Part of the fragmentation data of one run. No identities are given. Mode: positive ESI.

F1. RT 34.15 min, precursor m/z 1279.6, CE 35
1262.7 279
1261.6 999
1260.8 376
1259.3 37
1256.9 85
1252.4 70
1251.6 68
1249.8 183
1248.8 92
1248.0 59
1247.2 42
1244.7 139
1243.6 300
1242.6 79
1239.0 52
1237.4 47
1234.5 49
1233.6 83
1231.7 125
1230.8 63
1229.3 53
1225.5 53
1221.6 40
1214.8 95
1213.7 40
1198.0 55
1189.3 49
1150.9 47
1045.4 45
1036.4 47
1027.6 44
979.7 173
978.7 102
901.6 48
835.5 42
597.3 45

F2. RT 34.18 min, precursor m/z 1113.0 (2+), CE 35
1785.8 200
1657.7 242
1656.8 361
1504.5 258
1494.8 302
1493.7 351
1406.8 250
1391.5 126
1321.5 177
1320.6 320
1319.8 439
1233.7 348
1232.7 592
1205.3 175
1151.8 122
1098.2 134
1096.3 335
1095.4 999
1094.6 569
1094.0 159
1085.8 215
1077.2 160
1076.4 144
1052.6 139
1021.7 144
1020.6 234
998.7 131
993.4 207
976.6 158
975.5 188
962.4 173
906.6 296
905.5 515
732.2 247
721.5 466
569.4 145

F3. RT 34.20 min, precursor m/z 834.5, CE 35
822.5 103
819.7 95
818.8 152
817.6 330
816.6 999
815.8 838
815.0 236
814.0 168
813.0 64
812.2 113
811.1 88
809.9 73
807.6 186
806.5 108
805.5 147
804.1 193
800.9 126
799.4 135
798.4 220
797.5 137
795.9 103
790.7 141
789.8 78
788.8 82
788.0 98
787.3 97
774.8 75
770.5 97
768.7 75
754.8 63
745.4 72
741.0 130
739.8 74
720.0 246
712.2 64
697.9 79

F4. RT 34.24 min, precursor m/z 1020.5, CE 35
1003.7 95
1002.8 445
1001.9 450
1001.1 69
996.1 84
994.7 53
992.5 62
989.7 57
985.6 89
984.7 113
983.5 68
975.7 67
973.9 81
972.0 69
956.8 66
905.7 424
905.1 99
897.5 54
891.4 71
888.3 173
883.9 63
870.4 234
852.3 396
820.3 999
803.5 52
775.4 51
757.3 132
739.5 124
718.9 53
688.6 162
670.4 565
669.8 82
664.4 55
571.1 96
488.4 111
389.2 120

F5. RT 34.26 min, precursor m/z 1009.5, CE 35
992.6 395
991.6 999
990.9 793
990.2 220
988.9 154
987.0 86
986.0 109
984.8 191
980.7 150
979.8 138
978.0 137
976.7 83
974.8 90
973.9 126
972.8 281
970.1 106
968.7 152
966.9 91
965.8 107
964.9 138
963.3 83
962.4 87
960.7 83
947.6 98
945.5 138
894.6 459
890.9 95
887.0 84
881.4 151
873.7 80
850.5 95
735.4 250
707.3 82
572.1 93
553.3 89
438.4 161

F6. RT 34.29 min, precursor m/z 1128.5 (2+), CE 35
1801.6 86
1497.8 122
1364.7 66
1218.6 84
1112.7 90
1111.6 529
1110.6 999
1109.7 75
1107.4 154
1106.1 107
1105.0 130
1102.7 133
1101.7 88
1099.2 80
1098.1 166
1097.1 116
1095.8 73
1093.6 79
1092.3 154
1085.7 67
1084.5 158
1080.4 72
1066.2 82
1062.2 66
1056.1 94
1039.6 105
1026.0 130
1014.7 107
1010.8 89
1009.4 77
996.4 121
914.0 97
894.5 95
781.5 79
738.4 76
682.3 116

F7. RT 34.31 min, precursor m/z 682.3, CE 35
673.0 121
666.4 37
665.1 169
664.2 999
663.4 278
662.0 115
660.7 39
659.9 35
654.5 50
652.4 77
649.8 40
647.1 111
646.0 157
643.8 40
638.3 129
637.3 41
635.5 50
625.0 40
623.9 37
622.6 68
618.4 52
611.1 41
610.2 59
603.4 37
588.9 81
588.0 95
569.1 35
568.0 71
567.4 59
560.0 43
554.0 57
553.0 49
546.0 56
500.2 47
438.3 130
292.3 38

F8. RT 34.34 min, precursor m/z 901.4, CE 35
886.5 160
885.7 270
884.6 394
883.6 999
882.9 647
882.2 378
881.0 116
880.0 84
877.8 108
876.7 214
874.8 65
873.7 121
871.4 274
867.6 85
866.5 223
865.4 250
864.7 102
863.6 83
862.6 65
861.7 85
856.8 100
855.6 93
854.6 116
853.3 75
848.0 67
841.3 72
838.5 65
837.5 92
821.2 72
808.0 52
807.2 53
786.9 135
764.8 98
658.0 53
622.4 64
604.2 73

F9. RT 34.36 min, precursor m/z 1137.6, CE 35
1122.4 93
1120.5 867
1119.6 999
1118.7 451
1117.5 48
1116.0 77
1115.1 71
1114.1 88
1113.0 143
1110.6 127
1109.6 130
1106.4 141
1104.5 86
1103.7 86
1102.5 112
1101.2 268
1100.4 49
1094.9 77
1093.7 48
1092.9 65
1092.2 77
1091.0 70
1088.8 66
1073.0 61
1059.2 53
1055.9 54
1039.7 51
1022.8 135
1021.7 248
1014.8 106
973.4 60
907.8 74
906.7 506
905.7 179
894.6 100
438.3 62

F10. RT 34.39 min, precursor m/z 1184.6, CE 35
1168.8 43
1167.6 321
1166.6 609
1165.8 120
1164.7 32
1162.9 33
1160.0 34
1157.9 28
1156.9 34
1154.7 48
1153.9 22
1152.9 52
1149.6 50
1148.6 59
1147.5 42
1143.7 24
1142.7 44
1140.1 38
1139.0 23
1128.2 24
1069.4 45
1061.7 22
986.6 33
897.5 120
896.9 23
879.5 24
869.6 25
758.6 323
741.4 28
687.5 47
613.2 53
595.4 27
572.4 999
555.4 84
538.5 31
442.4 59

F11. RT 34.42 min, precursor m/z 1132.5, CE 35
1116.9 34
1115.6 290
1114.6 999
1114.0 508
1113.3 169
1112.1 38
1110.2 42
1105.4 35
1102.5 395
1101.1 44
1099.8 67
1098.6 40
1097.6 171
1096.7 226
1095.9 48
1090.3 41
1084.6 214
1084.0 77
1078.6 41
1068.7 35
1067.6 91
1066.8 33
1037.6 35
1009.8 38
1004.1 48
1003.1 105
958.5 98
941.4 46
940.3 40
905.6 46
901.5 52
888.5 35
853.6 33
835.2 47
670.4 37
610.4 54

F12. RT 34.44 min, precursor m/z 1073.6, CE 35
1056.5 400
1055.6 706
1054.8 230
1053.9 37
1050.7 37
1048.5 43
1045.9 34
1043.6 131
1040.6 38
1038.6 63
1037.4 85
1029.6 80
1028.7 45
1027.6 159
1026.5 56
1025.7 54
1013.6 49
1011.4 44
1009.5 35
980.1 33
960.5 43
958.5 47
942.6 33
937.6 40
926.5 48
881.3 33
771.4 39
760.5 50
753.5 54
743.3 39
645.4 876
640.3 58
628.3 58
627.4 31
530.3 999
513.3 142

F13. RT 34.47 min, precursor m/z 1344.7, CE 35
1327.7 486
1326.8 999
1326.2 290
1325.2 131
1322.6 39
1314.4 78
1312.4 48
1310.7 55
1309.7 99
1308.4 129
1301.9 49
1300.7 209
1299.6 30
1283.9 42
1282.9 72
1282.2 34
1265.6 74
1261.5 31
1260.2 35
1225.3 35
1210.9 31
1152.2 46
1100.3 32
1073.7 53
1042.7 61
1025.8 28
1006.5 33
960.6 50
943.4 42
894.6 32
876.6 36
813.6 33
645.4 662
628.5 49
530.4 971
513.4 107

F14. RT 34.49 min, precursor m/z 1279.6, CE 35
1262.6 181
1261.6 999
1260.7 227
1260.0 54
1257.2 46
1255.2 35
1249.7 142
1248.9 53
1248.0 88
1246.7 40
1244.7 42
1243.5 200
1242.4 50
1240.1 35
1236.7 52
1235.7 35
1234.6 30
1231.8 54
1230.8 56
1225.6 39
1219.6 32
1218.3 52
1198.1 93
1197.5 45
1173.0 35
1132.4 42
1125.4 44
1045.7 43
979.6 120
978.6 42
977.5 31
958.5 34
904.0 37
892.6 31
818.1 40
436.4 43

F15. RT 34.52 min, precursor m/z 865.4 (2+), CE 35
1555.6 70
857.1 152
856.4 239
855.7 141
850.7 325
849.6 88
848.6 84
847.6 999
846.6 727
845.8 63
845.0 106
843.6 124
842.6 134
841.6 231
840.6 57
838.8 65
837.0 70
835.3 115
834.2 150
833.4 89
832.8 239
829.4 116
828.6 139
827.0 99
821.1 74
820.2 60
819.0 119
805.8 72
802.8 78
801.4 101
800.4 77
770.8 55
750.9 152
742.8 111
737.4 90
728.8 106

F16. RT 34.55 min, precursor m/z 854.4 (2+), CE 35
1336.7 104
1279.6 99
1133.5 145
1132.6 758
1045.5 446
993.4 124
975.6 106
958.6 406
958.0 151
901.5 168
844.9 143
844.2 180
838.7 100
837.6 101
836.6 999
836.0 265
835.3 550
833.7 173
831.7 142
830.6 104
829.7 96
828.1 133
826.3 107
822.6 101
818.5 100
817.6 173
782.7 279
781.9 97
740.1 108
732.1 177
725.9 213
697.4 506
645.5 146
610.4 301
558.2 142
553.3 121

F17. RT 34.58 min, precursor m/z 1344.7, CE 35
1327.7 310
1326.7 999
1325.7 422
1323.4 140
1320.7 199
1316.9 152
1315.8 68
1314.6 112
1313.5 85
1310.8 118
1309.4 66
1308.5 133
1307.5 67
1306.0 68
1301.0 98
1300.2 178
1298.1 73
1289.5 65
1285.2 77
1284.1 102
1279.8 102
1265.6 106
1249.1 76
1247.4 60
1214.3 95
1196.1 66
1101.1 81
1073.6 90
1006.7 119
960.7 81
942.8 57
894.1 59
760.7 112
645.3 628
530.2 613
513.5 98

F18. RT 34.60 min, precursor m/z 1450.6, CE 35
1433.8 307
1432.7 999
1431.9 200
1420.7 278
1415.6 180
1414.6 262
1413.4 33
1406.8 39
1405.8 30
1405.0 26
1402.6 169
1397.6 31
1396.7 31
1390.6 57
1389.7 35
1388.8 26
1387.7 25
1384.8 45
1372.6 57
1336.7 87
1319.1 33
1318.2 33
1189.3 29
1171.3 23
1132.6 30
1045.5 45
1027.6 41
958.5 65
941.6 36
844.6 29
823.3 38
718.4 23
706.4 24
680.2 23
652.3 28
589.2 28

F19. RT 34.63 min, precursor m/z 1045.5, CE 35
1028.5 401
1027.6 999
1026.8 769
1025.8 105
1024.5 85
1017.5 39
1015.7 396
1014.7 88
1011.6 57
1010.5 196
1009.5 188
1008.4 84
1006.9 35
1003.6 48
1001.6 53
1000.6 129
998.6 59
997.4 142
996.3 46
967.1 35
958.1 63
930.7 63
922.6 47
916.8 36
909.2 38
901.5 66
884.4 59
853.4 39
844.5 41
766.4 60
748.3 48
730.4 50
593.2 41
548.3 42
462.1 60
418.3 34

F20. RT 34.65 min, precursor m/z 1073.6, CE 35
1058.7 42
1056.6 408
1055.5 999
1054.5 363
1049.1 53
1043.4 135
1042.7 85
1041.8 58
1038.7 44
1037.2 149
1033.1 70
1029.7 74
1028.9 55
1027.6 271
1026.6 71
1025.5 76
1024.7 51
1013.6 82
1012.6 55
1011.7 98
1009.6 80
1008.5 44
991.8 45
972.4 55
960.6 50
958.7 73
950.8 55
943.7 58
938.5 54
936.7 62
902.5 141
645.4 328
640.2 47
530.4 621
526.6 55
513.4 73

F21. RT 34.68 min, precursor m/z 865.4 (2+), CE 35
856.7 479
855.5 94
853.2 80
852.4 86
851.1 195
850.3 291
849.4 102
848.1 498
847.3 999
846.4 882
845.4 117
844.5 116
843.3 109
842.2 148
841.6 123
838.4 110
837.5 82
835.6 90
834.7 185
833.7 99
832.9 118
832.3 72
831.0 68
829.8 112
828.9 164
828.1 148
826.6 163
821.4 91
820.4 126
818.9 96
803.5 93
801.6 168
794.1 89
793.1 73
750.9 136
737.1 103

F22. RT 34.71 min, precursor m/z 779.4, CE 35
762.4 999
761.4 690
751.4 373
744.4 183
743.5 67
734.4 144
733.5 59
707.4 58
690.4 32
666.4 379
665.6 68
664.4 353
650.4 37
649.3 65
648.4 78
647.4 115
646.5 82
642.3 26
636.4 59
632.4 30
631.4 43
619.4 52
609.4 37
593.5 37
591.3 54
552.4 47
551.3 310
534.3 106
533.5 55
523.3 31
506.3 28
480.3 250
437.4 101
409.3 30
347.3 39
252.0 48

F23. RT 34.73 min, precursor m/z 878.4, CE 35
861.5 843
860.8 999
860.0 235
850.4 639
843.5 191
842.4 60
833.5 154
832.7 81
779.4 140
765.4 626
763.5 97
762.5 56
761.4 188
749.5 59
748.4 63
747.4 65
746.5 39
744.4 51
741.4 47
733.4 47
731.5 34
692.4 104
666.4 61
664.5 127
651.4 56
650.4 73
648.4 39
647.4 49
646.3 41
579.4 56
551.3 142
536.4 41
534.3 45
480.3 66
438.2 37
347.2 33

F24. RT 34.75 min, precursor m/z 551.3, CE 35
534.3 999
533.3 403
523.3 282
516.3 130
515.4 44
506.3 121
505.5 30
480.2 33
466.3 24
438.2 124
437.3 93
419.2 33
414.2 21
409.3 36
381.3 39
365.3 39
363.3 75
347.2 89
324.2 45
306.1 34
267.1 24
252.2 237
249.1 43

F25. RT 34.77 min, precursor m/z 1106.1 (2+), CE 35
1810.0 189
1809.0 251
1775.7 139
1774.8 231
1695.8 135
1661.8 124
1660.9 228
1548.7 553
1547.7 687
1433.7 290
1432.7 556
1420.6 181
1334.7 382
1333.8 696
1291.6 124
1221.6 232
1220.6 586
1092.7 282
1091.6 999
1088.8 434
1034.5 112
1033.3 122
997.5 110
992.6 148
991.6 420
956.8 552
948.3 137
879.5 140
878.5 603
779.4 372
774.5 110
664.4 293
663.4 126
647.4 116
551.2 146
403.2 153

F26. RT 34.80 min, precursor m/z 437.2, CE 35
420.1 44
419.2 881
409.2 999
400.9 32
393.0 24
392.2 65
391.1 78
352.2 125
336.1 29
324.1 287
306.1 56
300.2 20
290.1 67
267.1 613
264.2 63
263.2 41
251.2 98
250.5 24
249.1 755
223.1 23
221.1 141
206.2 33
178.1 32
176.1 35
156.0 109

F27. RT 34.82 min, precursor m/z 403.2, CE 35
387.0 34
386.2 999
385.4 265
384.3 121
375.1 25
368.3 116
367.3 27
289.2 45
288.5 21
283.0 37
257.1 234
240.2 49
239.2 61
218.2 193
200.0 42
186.0 220
169.0 52
147.1 72
130.0 26
129.0 48

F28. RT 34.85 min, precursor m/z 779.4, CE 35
762.4 999
761.4 747
751.4 345
750.8 40
744.4 223
743.3 61
734.4 149
733.6 68
707.5 59
690.5 31
677.3 30
666.5 301
665.9 140
664.4 388
650.4 39
649.3 63
648.3 78
647.3 142
646.3 75
636.5 56
632.4 27
631.4 41
619.4 56
609.4 49
593.4 31
591.3 67
552.3 46
551.3 328
534.3 139
533.2 47
516.4 27
480.3 239
437.4 106
347.1 46
252.1 47
249.1 30

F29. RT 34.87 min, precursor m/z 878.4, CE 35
861.5 999
860.4 878
850.4 570
843.4 157
842.3 57
834.5 31
833.5 152
832.7 66
779.4 115
765.3 539
763.5 89
762.4 46
761.5 137
760.9 43
749.4 53
748.3 54
747.4 57
744.4 44
741.4 44
731.5 29
692.4 74
666.3 57
664.4 97
651.4 48
650.5 61
648.4 36
647.5 37
646.4 31
591.4 28
579.3 50
551.3 110
536.3 30
534.2 34
533.3 28
480.2 53
438.2 37

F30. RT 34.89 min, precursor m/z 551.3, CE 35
534.3 999
533.4 534
532.5 58
523.3 307
516.3 146
515.4 48
507.3 20
506.3 129
505.4 39
480.2 39
466.2 28
438.2 144
437.3 100
422.1 21
419.2 34
414.0 23
409.2 50
381.3 56
365.2 42
363.1 79
347.2 100
324.2 48
306.1 40
267.1 34
252.1 260
249.2 48
234.1 24

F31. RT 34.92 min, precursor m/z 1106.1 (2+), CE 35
1810.0 125
1808.9 192
1775.9 102
1774.8 135
1695.7 138
1660.7 144
1548.8 416
1547.7 529
1433.8 188
1432.7 507
1334.7 280
1333.7 558
1221.7 157
1220.6 419
1092.7 200
1091.6 737
1089.6 356
1088.7 999
1087.8 287
1034.6 114
997.7 144
991.5 394
956.8 339
928.5 132
911.4 112
879.4 118
878.4 430
861.5 101
857.4 129
840.5 101
805.6 181
779.4 300
664.4 234
663.5 124
551.3 135
417.2 157

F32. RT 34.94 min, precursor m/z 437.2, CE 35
420.2 46
419.2 833
409.2 999
401.2 33
393.1 24
392.2 63
391.2 67
352.3 100
336.1 35
324.2 265
306.1 46
300.3 24
290.2 76
267.1 644
264.2 67
263.2 37
251.1 113
249.1 754
223.2 27
221.1 142
206.0 47
178.1 33
176.2 25
156.0 99

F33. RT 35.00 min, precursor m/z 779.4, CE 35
762.4 999
761.4 662
760.7 81
751.4 399
744.4 217
743.4 68
734.4 160
733.4 56
707.4 57
690.5 33
666.3 477
664.4 405
650.4 36
649.3 72
648.4 82
647.4 123
646.6 102
642.4 30
636.3 70
632.4 34
631.4 44
619.4 59
609.3 47
593.4 38
591.3 66
552.2 45
551.3 342
534.3 143
533.4 63
523.4 29
480.3 259
438.3 38
437.2 135
409.4 34
347.2 42
252.1 52

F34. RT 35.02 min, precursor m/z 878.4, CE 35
861.5 937
860.6 999
859.8 109
850.4 627
843.4 169
842.3 58
834.6 40
833.5 158
832.6 72
779.4 135
765.4 527
764.7 90
763.4 88
762.4 46
761.4 175
749.4 65
748.4 60
747.4 63
746.5 38
744.4 46
741.4 45
733.4 47
692.4 92
666.4 57
664.4 132
651.4 60
650.4 73
648.3 41
647.4 43
646.4 36
633.4 35
591.3 34
579.3 70
551.3 115
534.4 33
480.3 62

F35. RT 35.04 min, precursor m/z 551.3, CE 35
534.3 999
533.3 466
523.2 310
516.3 134
515.4 42
506.3 121
505.5 32
480.3 35
466.1 28
438.1 117
437.3 94
419.3 31
409.2 44
381.1 51
365.2 43
363.2 82
347.2 88
324.1 41
306.1 36
267.1 28
252.1 236
249.2 47
234.1 26

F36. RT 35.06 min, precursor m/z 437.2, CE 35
420.1 49
419.2 704
418.6 177
409.2 999
401.3 41
393.1 33
392.3 71
391.2 72
362.1 21
352.0 129
336.2 31
324.1 270
306.2 52
300.2 26
290.3 71
267.1 660
264.1 77
263.2 44
251.2 116
249.1 711
223.1 27
221.2 129
206.0 40
204.1 23
178.1 33
176.1 30
156.1 95

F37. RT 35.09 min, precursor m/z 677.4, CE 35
667.8 105
660.4 886
659.3 999
658.4 226
649.0 82
642.3 458
641.0 119
633.1 87
582.9 168
562.3 172
555.1 76
530.3 129
517.3 246
500.1 134
489.1 107
472.2 295
449.2 204
446.3 358
427.2 81
418.3 148
417.2 835
404.1 402
401.3 215
400.2 275
387.1 134
375.2 334
359.2 114
353.2 132
333.2 164
325.2 134
303.3 255
299.3 89
287.1 91
257.2 298
233.2 116
232.2 197

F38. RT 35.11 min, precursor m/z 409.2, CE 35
408.8 24
392.2 828
391.1 472
390.2 56
388.9 23
381.1 34
373.3 22
365.2 108
364.3 41
296.1 73
280.2 37
263.1 525
239.1 84
235.2 118
221.0 140
206.0 438
178.1 999

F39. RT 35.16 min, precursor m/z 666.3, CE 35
656.5 37
649.3 767
648.4 999
647.5 634
638.4 222
637.4 255
631.4 372
630.6 189
629.8 91
622.6 45
621.4 96
620.4 134
619.4 41
572.0 41
553.3 181
552.2 153
551.2 443
536.3 56
535.3 54
534.3 75
533.3 55
523.2 68
519.3 40
518.3 39
516.3 37
480.3 446
479.6 41
439.2 37
438.2 253
437.4 36
365.2 39
347.2 60
324.0 81
306.1 120
288.1 69
252.2 109

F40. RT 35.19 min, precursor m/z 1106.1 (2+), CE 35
1809.9 190
1808.9 324
1776.0 151
1775.0 176
1695.9 143
1660.7 166
1548.8 486
1547.9 542
1547.3 176
1433.7 247
1432.7 519
1420.6 160
1334.7 395
1333.7 904
1221.6 227
1220.6 565
1092.6 311
1091.5 999
1089.7 250
1088.8 966
1088.2 256
1087.4 297
1074.6 143
1024.4 197
991.6 427
957.2 257
956.5 255
948.1 228
879.5 148
878.4 614
861.6 137
805.4 221
779.3 417
664.4 325
663.6 174
551.3 161

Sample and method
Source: Homo sapiens
Acquired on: Thermo LTQ XL
Treatment: exercise on treadmill
Fraction: gel slice 2
Method: gel loaded with 175ug_Peptide
Material: sweat
Sample: chromatography: Reversed phase; Easy-Spray PepMap 50µm x 150µm, 100Å, 2µm
Dataset: The in-gel proteomic characterization of exercise-induced sweat - (part III)
Repository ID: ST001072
